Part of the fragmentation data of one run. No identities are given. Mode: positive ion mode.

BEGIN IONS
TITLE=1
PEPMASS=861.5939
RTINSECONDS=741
117.0901 667
175.1338 359
344.2122 354
447.2924 588
459.2958 359
477.3020 357
490.3122 416
491.3150 492
505.3278 551
506.3440 421
555.3646 485
563.3736 504
593.3810 413
621.4087 578
657.9258 372
665.4426 482
666.4527 435
679.4584 588
695.4500 374
709.4698 509
723.4802 632
767.5130 502
827.0475 401
827.2999 623
827.5620 618
858.1041 362
858.5964 413
861.5897 999
END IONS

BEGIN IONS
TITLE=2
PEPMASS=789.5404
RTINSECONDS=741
117.0914 155
389.2498 128
433.2775 122
447.2884 174
475.3022 132
491.3176 206
505.3360 167
540.3542 138
549.3617 288
555.8639 121
563.3769 149
593.3884 221
607.4021 278
621.4188 178
651.4281 201
665.4455 264
666.4442 143
709.4713 236
723.4885 153
753.4952 135
754.5044 129
767.5128 181
785.2823 120
785.5397 144
787.0348 128
787.2828 157
787.5286 141
789.5427 999
END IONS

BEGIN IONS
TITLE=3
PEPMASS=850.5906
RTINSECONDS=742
103.0758 467
115.0743 660
117.0915 397
175.1321 446
219.1593 415
417.2532 411
433.2773 635
477.3039 397
491.3134 565
497.3176 450
549.3554 598
607.3940 581
651.4243 551
665.4459 714
709.4658 464
721.4601 397
753.4904 803
767.5090 439
816.0500 392
825.5579 509
846.9089 588
847.2403 471
847.5811 999
847.9163 497
848.3339 471
848.5811 651
849.0613 593
850.5940 471
END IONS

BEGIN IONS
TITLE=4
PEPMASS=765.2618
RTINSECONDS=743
115.0753 63
175.1339 55
230.1492 54
233.1740 85
295.2034 51
389.2486 45
433.2754 50
447.2940 75
477.3048 67
505.3342 98
549.3624 95
550.3627 51
563.3773 68
584.3760 47
593.3893 56
607.4024 71
621.4150 92
665.4426 134
679.4560 68
723.4839 83
737.5073 57
761.7568 57
762.2577 49
762.5397 72
762.7886 79
763.0311 69
763.2938 60
765.2659 999
END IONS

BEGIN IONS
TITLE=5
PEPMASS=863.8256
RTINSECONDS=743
161.1174 110
175.1328 92
219.1569 89
233.1743 131
389.2469 128
447.2924 112
505.3402 124
561.3522 93
563.3766 119
593.3884 91
607.3999 150
621.4182 144
665.4417 102
666.4484 102
679.4551 129
695.4522 136
737.5040 140
753.4888 96
767.5111 113
827.5516 134
827.8013 110
842.5599 121
860.3326 101
860.5576 106
861.5951 221
861.9181 197
862.2646 148
863.8303 999
END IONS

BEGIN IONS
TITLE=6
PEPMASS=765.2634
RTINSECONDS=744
117.0926 86
157.1008 54
175.1322 55
219.1599 60
233.1746 69
389.2501 60
447.2963 55
475.3063 49
491.3221 72
504.8308 51
505.3338 106
549.3605 77
563.3796 56
564.3764 52
593.3870 59
607.4071 110
651.4307 99
665.4468 87
666.4504 48
671.4448 50
679.4551 75
709.4690 105
710.4711 71
723.4846 91
759.7676 68
762.0162 85
762.7997 53
765.2646 999
END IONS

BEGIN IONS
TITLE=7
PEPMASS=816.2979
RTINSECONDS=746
175.1340 77
179.1168 73
491.3167 69
505.3300 59
535.3478 64
549.3621 110
550.3639 75
584.3800 63
593.3847 71
606.3948 73
607.4059 82
619.4030 57
665.4524 79
709.4664 106
753.4918 72
767.5167 66
801.5334 62
802.0416 86
802.2808 57
811.5381 103
812.5445 102
812.8024 109
813.0474 61
813.5604 92
813.8093 72
814.0704 76
814.3167 103
816.2983 999
END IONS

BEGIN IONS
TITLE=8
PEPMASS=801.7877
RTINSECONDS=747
117.0916 140
433.2806 94
491.3192 127
505.3391 112
521.3416 94
549.3643 98
563.3699 96
593.3890 150
607.4078 175
613.3975 174
621.4237 94
651.4238 142
665.4423 126
666.4500 105
679.4492 108
695.4539 118
709.4741 148
723.4855 105
765.2675 138
765.5248 180
780.5226 96
796.2869 122
798.2807 123
798.7740 106
798.8973 106
799.2172 94
799.5571 127
801.7898 999
END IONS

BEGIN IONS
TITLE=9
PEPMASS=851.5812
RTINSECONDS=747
117.0915 191
161.1173 289
201.1302 240
491.3205 348
535.3515 274
549.3639 515
607.4022 283
651.4315 378
665.4375 267
666.4554 220
695.4512 328
709.4706 305
723.4834 194
753.4998 355
767.5143 438
768.5129 194
811.5390 201
816.0438 192
816.3001 328
825.5540 247
826.5573 194
838.5427 284
847.5701 213
848.0624 198
849.0674 293
849.5641 553
849.8167 284
851.5793 999
END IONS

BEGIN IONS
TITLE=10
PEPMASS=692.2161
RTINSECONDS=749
175.1351 175
186.1221 102
228.1550 97
233.1744 105
244.1675 104
273.1852 92
389.2557 200
431.2795 129
433.2786 116
441.9689 108
446.2814 119
447.2960 254
488.8139 96
495.3296 101
505.3379 202
525.3592 94
549.3682 231
563.3755 291
564.3828 104
582.3928 116
607.4005 156
608.4071 91
621.4181 228
665.4428 267
679.4633 165
686.4728 147
686.7203 102
692.2197 999
END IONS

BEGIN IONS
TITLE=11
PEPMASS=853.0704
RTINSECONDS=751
115.0755 87
147.1021 102
233.1741 88
433.2758 91
541.3492 85
549.3657 123
594.3885 91
651.4261 167
665.4426 94
677.4365 90
695.4440 101
710.4766 98
753.4903 99
767.5062 112
811.5360 90
816.0450 101
816.2916 155
816.5436 93
825.5591 163
838.3098 103
838.5631 94
849.8188 91
850.3367 101
850.5955 90
850.8543 100
851.0947 203
851.3364 249
853.0712 999
END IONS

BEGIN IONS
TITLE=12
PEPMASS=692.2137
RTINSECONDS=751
175.1332 164
375.2352 107
389.2505 199
431.2742 133
433.2769 133
447.2911 212
459.2934 107
460.3022 128
489.3137 118
489.8154 142
504.3268 134
505.3352 227
546.3485 128
547.3561 174
547.8757 150
549.3605 164
563.3760 236
564.3798 133
582.3797 139
593.3879 119
608.4058 123
621.4213 228
651.4269 108
665.4393 153
679.4589 223
680.4644 142
688.7087 109
692.2147 999
END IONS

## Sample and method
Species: Cyanobacteria
MS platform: maXis
Project: Cyanobacteria Plate 32 33 34
